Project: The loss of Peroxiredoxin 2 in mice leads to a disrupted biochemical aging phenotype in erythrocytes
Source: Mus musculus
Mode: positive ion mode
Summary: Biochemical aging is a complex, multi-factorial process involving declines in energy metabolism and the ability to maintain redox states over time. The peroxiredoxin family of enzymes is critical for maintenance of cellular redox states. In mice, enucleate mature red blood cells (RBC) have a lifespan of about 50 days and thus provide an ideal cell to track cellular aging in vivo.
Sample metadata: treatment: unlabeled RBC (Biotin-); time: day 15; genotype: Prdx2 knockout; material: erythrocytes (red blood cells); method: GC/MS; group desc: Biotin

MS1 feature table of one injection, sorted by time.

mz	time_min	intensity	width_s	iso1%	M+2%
149.1	8.83	1.7e5	1	-	-
133.1	8.83	1.6e5	2	-	-
56.2	8.83	1.4e5	2	-	-
100.1	8.83	1.4e5	2	-	-
131.2	8.83	1.3e5	1	-	-
348.4	8.83	1.2e5	1	-	-
82.9	8.83	8.0e4	1	-	-
258.2	8.83	7.6e4	1	-	-
55.0	8.83	6.8e4	1	-	-
96.1	8.83	6.8e4	2	-	-
58.1	8.83	6.3e4	2	-	-
245.3	8.84	2.7e5	2	-	-
148.2	8.84	2.4e5	2	-	-
129.1	8.84	1.7e5	2	-	-
146.2	8.84	1.3e5	2	-	-
59.1	8.84	1.1e5	2	-	-
204.2	8.84	9.0e4	1	-	-
355.3	8.84	6.9e4	2	-	-
221.2	8.84	1.4e5	2	18	23
356.1	8.84	8.5e4	1	-	-
267.1	8.84	7.4e4	1	-	-
86.1	8.85	7.4e4	3	-	-
257.2	8.87	8.3e4	2	17	-
146.1	8.87	6.4e4	1	-	-
76.8	8.88	1.3e5	2	-	-
188.1	8.88	8.0e4	2	-	-
66.7	8.89	6.7e4	2	-	-
146.5	8.90	1.1e5	1	-	-
192.2	8.90	1.2e5	1	-	-
86.1	8.91	8.9e4	1	-	-
355.2	8.92	1.7e5	2	-	-
205.3	8.92	7.6e4	2	-	-
74.0	8.92	7.6e4	2	-	-
401.2	8.92	7.3e4	1	-	-
221.2	8.92	1.5e5	1	27	-
356.2	8.92	8.3e4	1	29	-
281.1	8.92	1.4e5	1	-	-
148.1	8.92	9.2e4	1	-	-
281.5	8.93	8.4e4	1	-	-
206.7	8.95	1.6e5	2	-	-
209.1	8.98	8.6e4	4	-	-
149.1	8.98	7.0e4	4	-	-
76.2	8.99	7.1e4	2	-	-
74.1	8.99	6.7e4	2	-	-
69.1	8.99	8.7e4	4	-	-
133.2	9.01	6.3e4	2	-	-
206.3	9.02	9.6e4	2	-	-
69.2	9.04	7.9e4	2	-	-
117.0	9.08	7.4e4	1	-	-
96.2	9.08	6.7e4	3	-	-
453.1	9.09	9.9e4	2	33	-
299.2	9.09	1.3e5	1	-	-
72.0	9.09	1.0e5	2	-	-
133.1	9.10	7.8e4	2	-	-
148.1	9.11	9.4e4	1	-	-
191.1	9.11	1.1e5	4	-	-
191.2	9.16	6.6e4	3	-	-
206.5	9.16	1.0e5	2	-	-
116.1	9.16	1.7e5	1	-	-
72.2	9.16	9.5e4	2	-	-
74.0	9.17	9.2e4	2	-	-
231.1	9.17	7.2e4	2	-	-
188.3	9.17	6.5e4	1	-	-
96.2	9.17	8.2e4	2	-	-
299.2	9.20	7.1e4	2	-	-
96.2	9.20	8.1e4	2	-	-
341.1	9.21	1.4e5	2	28	27
209.1	9.22	8.7e4	2	-	-
133.0	9.22	7.0e4	2	-	-
75.4	9.24	7.4e4	2	-	-
281.1	9.26	1.1e5	2	-	-
72.1	9.29	9.5e4	2	-	-
133.2	9.30	2.3e5	1	-	-
77.0	9.30	2.1e5	2	-	-
106.1	9.30	1.2e5	1	-	-
117.1	9.30	7.4e4	2	-	-
103.1	9.30	7.2e4	2	-	-
90.1	9.30	2.4e5	1	-	-
65.1	9.30	2.4e5	1	-	-
57.2	9.30	2.4e5	1	-	-
71.1	9.30	2.1e5	1	-	-
105.1	9.30	2.0e5	1	-	-
56.1	9.30	1.6e5	1	-	-
55.1	9.30	1.6e5	1	-	-
79.3	9.30	1.2e5	1	-	-
119.3	9.30	7.8e4	2	-	-
217.1	9.30	7.6e4	1	-	-
115.2	9.30	6.7e4	2	-	-
78.1	9.31	1.8e5	1	-	-
104.2	9.31	1.3e5	1	-	-
69.1	9.31	1.3e5	2	-	-
89.1	9.31	9.0e4	1	-	-
85.2	9.31	7.2e4	1	-	-
76.1	9.31	6.5e4	4	-	-
209.1	9.31	9.0e4	1	-	-
59.3	9.31	8.6e4	1	-	-
66.1	9.31	6.3e4	4	-	-
120.0	9.35	6.3e4	2	-	-
290.4	9.35	1.2e5	1	-	-
202.8	9.35	6.8e4	2	-	-
261.3	9.36	2.6e5	1	18	6
145.2	9.36	2.4e5	1	-	-
205.2	9.36	1.8e5	1	-	-
129.1	9.36	1.3e5	1	-	-
275.3	9.36	1.3e5	1	-	-
161.2	9.36	1.2e5	1	19	-
189.0	9.36	1.1e5	2	-	-
105.2	9.36	9.2e4	1	-	-
158.9	9.36	8.6e4	1	-	-
206.1	9.36	8.2e4	4	-	-
219.3	9.36	7.7e4	1	-	-
91.1	9.36	7.7e4	1	-	-
220.3	9.36	7.3e4	1	-	-
204.2	9.36	6.9e4	2	-	-
163.2	9.36	6.5e4	1	-	-
193.2	9.36	6.4e4	1	-	-
143.1	9.36	6.3e4	2	-	-
276.3	9.36	3.0e5	2	-	-
165.2	9.36	2.0e5	1	11	8
189.3	9.36	1.7e5	1	-	-
55.2	9.36	1.6e5	1	-	-
177.1	9.36	1.2e5	1	-	-
291.4	9.36	1.2e5	1	-	-
128.1	9.36	1.2e5	1	-	-
115.1	9.36	8.7e4	1	-	-
119.1	9.36	7.0e4	2	-	-
133.1	9.36	7.0e4	2	-	-
142.4	9.36	7.0e4	2	-	-
93.2	9.36	6.3e4	2	-	-
71.6	9.36	6.3e4	2	-	-
131.1	9.36	1.0e5	2	-	-
191.2	9.36	7.8e4	3	-	-
145.5	9.36	7.6e4	3	-	-
56.2	9.36	7.3e4	3	-	-
148.8	9.36	7.3e4	1	-	-
208.1	9.38	1.3e5	5	-	-
133.0	9.42	7.9e4	2	-	-
156.1	9.42	2.3e5	1	18	-
102.2	9.42	1.2e5	1	-	-
128.1	9.42	1.1e5	1	-	-
155.2	9.42	6.4e4	1	-	-
148.1	9.43	1.0e5	1	-	-
149.1	9.45	7.3e4	4	-	-
74.3	9.46	1.1e5	1	-	-
217.2	9.47	2.0e5	1	-	-
72.2	9.47	1.3e5	1	-	-
55.1	9.47	9.8e4	1	-	-
129.1	9.47	9.5e4	1	-	-
74.1	9.47	8.8e4	2	-	-
262.3	9.47	8.7e4	1	-	-
191.3	9.47	7.0e4	2	-	-
193.1	9.48	7.4e4	1	-	-
76.1	9.49	8.6e4	1	-	-
146.2	9.49	7.2e4	2	-	-
207.9	9.51	9.8e4	2	-	-
191.0	9.52	6.9e4	5	-	-
147.4	9.52	1.8e5	3	-	-
209.1	9.52	6.6e4	7	-	-
132.2	9.56	7.2e4	2	-	-
126.1	9.57	2.7e5	2	-	-
139.0	9.57	1.5e5	1	-	-
319.2	9.57	1.3e5	1	34	-
127.2	9.57	1.2e5	2	-	-
329.3	9.57	1.0e5	1	34	-
301.3	9.57	9.1e4	1	-	-
157.2	9.57	8.4e4	1	-	-
304.0	9.57	6.6e4	2	-	-
190.1	9.57	6.3e4	2	-	-
133.1	9.57	2.4e5	1	-	-
226.1	9.57	2.3e5	1	-	-
126.2	9.57	2.3e5	1	-	-
146.1	9.57	2.0e5	2	-	-
211.2	9.57	2.0e5	1	-	-
188.2	9.57	2.0e5	1	-	-
125.7	9.57	1.8e5	2	-	-
202.4	9.57	1.8e5	1	-	-
318.3	9.57	1.7e5	1	-	-
59.1	9.57	1.5e5	1	-	-
129.2	9.57	1.5e5	1	-	-
200.3	9.57	1.5e5	1	-	-
201.9	9.57	1.3e5	2	-	-
113.2	9.57	1.1e5	1	-	-
145.2	9.57	1.1e5	2	-	-
205.2	9.57	1.0e5	1	-	-
214.2	9.57	8.6e4	1	-	-
225.0	9.57	8.4e4	1	-	-
100.0	9.57	7.8e4	2	-	-
345.3	9.57	7.7e4	1	-	-
212.2	9.57	7.6e4	1	-	-
291.2	9.57	7.6e4	1	-	-
189.2	9.57	7.3e4	1	-	-
71.3	9.57	7.1e4	2	-	-
115.2	9.57	6.7e4	2	-	-
209.4	9.57	6.4e4	2	-	-
72.0	9.58	1.9e5	1	-	-
131.1	9.58	1.5e5	2	-	-
114.1	9.58	9.0e4	2	-	-
69.0	9.58	7.5e4	4	-	-
130.2	9.58	7.1e4	2	-	-
154.3	9.58	7.0e4	2	-	-
112.0	9.58	8.1e4	2	-	-
191.2	9.59	6.3e4	2	-	-
133.1	9.62	8.8e4	1	-	-
72.3	9.63	9.3e4	1	-	-
281.1	9.66	1.1e5	2	27	-
96.4	9.66	6.8e4	2	-	-
96.1	9.66	6.5e4	1	-	-
206.6	9.69	1.4e5	2	-	-
149.0	9.72	7.7e4	2	-	-
269.3	9.72	2.7e5	2	-	-
266.9	9.72	1.6e5	1	-	-
171.1	9.72	1.2e5	2	-	-
134.2	9.72	1.2e5	2	-	-
257.3	9.72	1.2e5	2	-	-
286.2	9.72	1.0e5	1	-	-
112.1	9.72	8.6e4	2	-	-
173.2	9.72	7.1e4	2	-	-
144.1	9.73	2.9e5	1	-	-
59.1	9.73	2.9e5	1	-	-
243.3	9.73	2.6e5	1	-	-
83.2	9.73	2.6e5	1	-	-
185.2	9.73	2.6e5	2	-	-
268.6	9.73	2.4e5	1	-	-
115.2	9.73	2.4e5	2	-	-
105.1	9.73	2.1e5	1	-	-
58.1	9.73	1.9e5	1	-	-
187.2	9.73	1.8e5	1	-	-
89.1	9.73	1.7e5	1	-	-
159.2	9.73	1.6e5	2	-	-
60.0	9.73	1.6e5	1	-	-
267.8	9.73	1.5e5	2	-	-
99.1	9.73	1.5e5	1	-	-
68.1	9.73	1.4e5	1	-	-
96.1	9.73	1.4e5	1	-	-
84.1	9.73	1.4e5	2	-	-
111.1	9.73	1.4e5	1	-	-
54.1	9.73	1.3e5	2	-	-
286.6	9.73	1.3e5	1	-	-
53.2	9.73	1.3e5	1	-	-
114.2	9.73	1.3e5	1	-	-
229.3	9.73	1.2e5	2	-	-
127.0	9.73	1.2e5	2	-	-
86.2	9.73	1.2e5	1	-	-
157.2	9.73	1.2e5	1	-	-
101.1	9.73	1.1e5	2	-	-
93.1	9.73	1.1e5	1	-	-
88.0	9.73	1.0e5	1	-	-
91.1	9.73	1.0e5	1	-	-
79.1	9.73	9.1e4	1	-	-
266.1	9.73	8.8e4	2	-	-
85.0	9.73	8.6e4	2	-	-
244.3	9.73	8.4e4	1	27	15
188.2	9.73	8.3e4	1	-	-
109.2	9.73	8.2e4	1	-	-
199.2	9.73	7.9e4	1	-	-
90.1	9.73	7.8e4	1	-	-
142.1	9.73	7.6e4	2	-	-
126.0	9.73	7.3e4	1	-	-
94.3	9.73	7.3e4	1	-	-
215.4	9.73	7.2e4	2	-	-
125.2	9.73	7.1e4	1	-	-
82.1	9.73	7.0e4	1	-	-
87.1	9.73	6.7e4	2	-	-
285.3	9.73	6.5e4	1	-	-
52.1	9.73	6.4e4	2	-	-
70.1	9.73	2.0e5	1	-	-
134.0	9.73	1.1e5	2	-	-
159.0	9.73	9.7e4	2	-	-
267.4	9.73	9.1e4	2	-	-
66.1	9.73	7.6e4	3	-	-
265.1	9.73	7.2e4	1	-	-
357.1	9.75	2.0e5	1	-	-
211.1	9.75	9.8e4	1	-	-
206.4	9.75	9.8e4	2	-	-
358.2	9.75	9.0e4	1	-	-
103.1	9.75	7.2e4	1	-	-
315.0	9.75	6.5e4	1	-	-
357.5	9.76	9.6e4	1	-	-
72.4	9.76	9.5e4	1	-	-
66.5	9.77	6.5e4	2	-	-
266.2	9.78	6.4e4	1	-	-
73.9	9.81	6.4e4	2	-	-
281.0	9.82	7.5e4	4	-	-
221.1	9.82	7.5e4	2	-	-
331.2	9.84	2.5e5	1	-	-
209.2	9.84	1.1e5	1	-	-
252.1	9.84	1.1e5	2	-	-
332.0	9.84	1.0e5	1	-	-
206.2	9.84	8.0e4	5	-	-
269.2	9.84	1.8e5	1	22	13
255.1	9.84	1.1e5	1	-	-
77.1	9.84	1.1e5	3	-	-
154.2	9.84	8.6e4	2	-	-
347.1	9.84	7.9e4	1	-	-
268.4	9.84	7.1e4	1	-	-
251.4	9.84	7.0e4	2	-	-
145.5	9.84	6.8e4	2	-	-
100.1	9.84	9.2e4	1	-	-
195.2	9.84	8.5e4	1	-	-
229.3	9.84	7.2e4	1	-	-
132.0	9.84	6.5e4	2	-	-
74.2	9.85	2.7e5	2	-	-
203.2	9.85	1.8e5	1	11	24
72.0	9.85	1.7e5	1	-	-
131.1	9.85	1.2e5	1	-	-
114.0	9.85	1.1e5	1	-	-
128.1	9.85	9.6e4	2	-	-
59.1	9.85	8.7e4	1	-	-
218.2	9.85	7.7e4	2	-	-
115.0	9.85	7.3e4	1	-	-
243.2	9.85	6.4e4	1	-	-
245.2	9.85	2.2e5	2	29	21
126.1	9.85	1.5e5	1	-	-
133.1	9.85	1.5e5	2	-	-
139.1	9.85	1.0e5	1	-	-
56.1	9.85	1.0e5	1	-	-
145.2	9.85	9.7e4	2	-	-
146.2	9.85	6.7e4	3	-	-
177.1	9.85	6.6e4	1	-	-
193.1	9.87	7.6e4	1	-	-
132.8	9.88	7.8e4	1	-	-
95.6	9.89	7.6e4	2	-	-
130.7	9.90	6.3e4	1	-	-
298.8	9.90	7.8e4	2	-	-
191.1	9.90	7.8e4	3	-	-
174.2	9.90	6.9e4	1	-	-
72.1	9.90	6.8e4	1	-	-
299.2	9.91	1.1e5	1	-	-
281.2	9.91	1.1e5	4	25	27
72.5	9.93	9.1e4	3	-	-
146.4	9.94	7.3e4	2	-	-
312.2	9.98	9.4e4	2	-	-
253.0	9.98	9.2e4	1	-	-
96.1	9.99	6.3e4	1	-	-
281.2	10.01	1.1e5	2	-	-
357.1	10.03	1.4e5	1	-	-
190.8	10.03	7.1e4	1	-	-
211.1	10.04	2.7e5	1	-	-
146.4	10.04	2.2e5	2	-	-
203.2	10.04	2.1e5	1	-	-
213.1	10.04	2.0e5	1	-	-
299.1	10.04	1.9e5	2	-	-
328.2	10.04	1.8e5	1	-	-
70.0	10.04	1.6e5	1	-	-
174.2	10.04	1.5e5	1	-	-
212.1	10.04	1.3e5	1	-	-
115.0	10.04	1.3e5	1	-	-
190.2	10.04	1.0e5	2	-	-
124.3	10.04	9.5e4	2	-	-
387.2	10.04	9.4e4	1	-	-
117.5	10.04	9.2e4	1	-	-
159.1	10.04	8.0e4	1	-	-
298.0	10.04	8.0e4	1	-	-
119.3	10.04	7.7e4	2	-	-
85.6	10.04	6.7e4	2	-	-
239.1	10.04	6.6e4	1	-	-
65.1	10.04	6.5e4	1	-	-
154.9	10.04	6.4e4	1	-	-
127.1	10.04	3.0e5	1	-	-
58.1	10.04	2.4e5	1	-	-
117.0	10.04	2.4e5	1	-	-
71.6	10.04	2.4e5	2	-	-
223.5	10.04	2.4e5	2	-	-
71.1	10.04	2.3e5	1	-	-
89.0	10.04	2.3e5	2	-	-
77.0	10.04	2.2e5	1	-	-
160.1	10.04	2.2e5	1	-	-
126.1	10.04	2.0e5	1	-	-
86.2	10.04	2.0e5	1	-	-
91.1	10.04	1.7e5	1	-	-
191.3	10.04	1.6e5	1	-	-
210.3	10.04	1.4e5	2	-	-
102.0	10.04	1.4e5	2	-	-
214.0	10.04	1.3e5	1	-	-
134.1	10.04	1.3e5	1	-	-
238.0	10.04	1.3e5	2	-	-
145.1	10.04	1.3e5	2	-	-
57.1	10.04	1.2e5	1	-	-
90.1	10.04	1.2e5	2	-	-
61.1	10.04	1.2e5	1	-	-
196.2	10.04	1.1e5	1	-	-
60.1	10.04	1.1e5	2	-	-
163.2	10.04	1.0e5	1	-	-
193.9	10.04	1.0e5	2	-	-
55.0	10.04	9.7e4	1	-	-
116.0	10.04	9.6e4	1	-	-
169.1	10.04	9.1e4	1	-	-
209.3	10.04	9.1e4	2	-	-
168.1	10.04	9.0e4	1	-	-
176.1	10.04	8.9e4	1	-	-
221.9	10.04	7.9e4	2	-	-
175.3	10.04	7.8e4	2	-	-
104.1	10.04	7.5e4	2	-	-
240.1	10.04	7.5e4	2	-	-
280.8	10.04	7.4e4	2	-	-
93.1	10.04	7.2e4	1	-	-
330.2	10.04	6.9e4	1	36	-
144.1	10.04	6.4e4	2	-	-
145.7	10.04	2.8e5	2	-	-
223.9	10.04	1.7e5	2	-	-
